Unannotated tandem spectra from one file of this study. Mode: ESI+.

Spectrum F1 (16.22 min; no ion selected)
Product m/z: 342.50 190.10 219.07 225.10 241.10 257.90 280.80 202.40 202.90 207.70 213.90 230.05 280.60 320.00 360.40 373.30
intensity: 100 67 67 67 67 67 67 33 33 33 33 33 33 33 33 33

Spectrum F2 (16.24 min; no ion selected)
Product m/z: 416.70 201.80 222.50 322.70 337.30 261.20 266.30 292.20 324.00 354.00 358.30 193.10 196.00 202.50 216.90 222.30 254.00 261.40 261.90 268.20 282.60 286.20 330.20
intensity: 100 75 75 75 75 50 50 50 50 50 50 25 25 25 25 25 25 25 25 25 25 25 25

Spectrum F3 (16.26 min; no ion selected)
Product m/z: 215.10 224.50 224.90 208.00 209.03 258.10 276.70 341.10 187.30 197.50 201.70 215.30 218.50 223.00 228.50 270.50 275.50 280.20 294.10 302.00 316.70 346.40 348.40 378.60
intensity: 100 100 100 67 67 67 67 67 33 33 33 33 33 33 33 33 33 33 33 33 33 33 33 33

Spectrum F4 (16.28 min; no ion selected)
Product m/z: 383.30 188.16 211.10 219.36 268.90 195.30 202.35 228.50 252.20 265.10 286.30 289.20 311.27 325.60 400.70 208.15 208.40 215.10 218.00 230.40 246.00 263.50 340.10 399.40
intensity: 100 75 75 75 75 50 50 50 50 50 50 50 50 50 50 25 25 25 25 25 25 25 25 25

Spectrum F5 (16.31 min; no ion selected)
Product m/z: 255.40 333.90 186.30 187.30 202.35 205.40 219.10 225.70 226.40 227.30 228.10 285.40 292.90 401.20 189.00 193.30 216.50 221.40 222.90 228.40 230.50 263.30 300.50 341.00 382.30 403.10 420.30
intensity: 100 100 67 67 67 67 67 67 67 67 67 67 67 67 33 33 33 33 33 33 33 33 33 33 33 33 33

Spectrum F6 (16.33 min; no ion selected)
Product m/z: 223.10 241.60 290.60 186.00 205.10 215.27 244.30 310.00 354.40 186.20 186.40 202.20 207.85 208.10 208.60 211.30 216.80 237.20 251.40 288.50 300.00 310.20 327.00 380.60 381.50 401.20
intensity: 100 100 100 67 67 67 67 67 67 33 33 33 33 33 33 33 33 33 33 33 33 33 33 33 33 33

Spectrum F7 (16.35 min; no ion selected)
Product m/z: 346.70 190.30 200.60 203.30 209.00 228.40 231.10 231.30 288.40 295.30 185.30 186.90 211.50 219.30 230.40 265.30 280.80 335.30 380.40 419.10
intensity: 100 75 75 50 50 50 50 50 50 50 25 25 25 25 25 25 25 25 25 25

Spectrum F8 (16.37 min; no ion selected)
Product m/z: 185.30 356.40 418.70 187.70 197.00 228.40 235.40 267.10 288.20 308.20 309.30 371.70 419.30
intensity: 100 100 67 33 33 33 33 33 33 33 33 33 33

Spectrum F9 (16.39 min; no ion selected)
Product m/z: 228.00 200.10 205.50 208.80 302.50 196.20 280.10 291.30 359.40 370.50 386.30 190.80 198.30 208.10 209.00 219.20 221.25 262.90 280.40 286.10 301.20 316.30 329.30 378.90 384.90
intensity: 100 60 60 60 60 40 40 40 40 40 40 20 20 20 20 20 20 20 20 20 20 20 20 20 20

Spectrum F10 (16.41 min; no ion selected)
Product m/z: 208.20 191.20 201.40 265.10 277.90 202.50 219.30 281.10 289.10 302.20 314.50 329.30 350.40 392.60 399.90 419.20 188.50 188.90 191.00 193.50 202.20 204.30 207.10 207.90 211.20 213.40 218.40 222.20
intensity: 100 75 75 75 75 50 50 50 50 50 50 50 50 50 50 50 25 25 25 25 25 25 25 25 25 25 25 25

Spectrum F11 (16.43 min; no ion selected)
Product m/z: 208.00 208.20 329.90 400.30 202.30 210.70 211.30 220.80 228.40 249.80 283.70 304.40 305.30 309.90 319.60 383.50 399.10 186.20 206.10 211.00 216.40 219.20 224.30 236.40 280.30 289.10 296.20 327.00
intensity: 100 100 100 100 67 67 67 67 67 67 67 67 67 67 67 67 67 33 33 33 33 33 33 33 33 33 33 33

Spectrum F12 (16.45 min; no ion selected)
Product m/z: 208.43 251.10 253.30 188.80 201.40 203.30 208.10 275.20 358.20 404.40 419.23 186.40 202.40 204.20 207.20 217.50 225.20 229.20 272.60 275.60 297.00 322.30 419.50 429.00
intensity: 100 75 75 50 50 50 50 50 50 50 50 25 25 25 25 25 25 25 25 25 25 25 25 25

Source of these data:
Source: Homo sapiens
Acquired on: ABI Sciex 5500 QTrap
Treatment: vehicle control (untreated)
Strain: BT-474
Dose: 0 nM
Material: breast cancer cells
Medium: RPMI-1640 with 10% dialyzed FBS
Time: 24 h
Method: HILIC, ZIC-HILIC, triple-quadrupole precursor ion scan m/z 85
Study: Relative concentrations of acylcarnitines in BT-474 cells treated with FASN inhibitors TVB-2640 and TVB-3166
Repository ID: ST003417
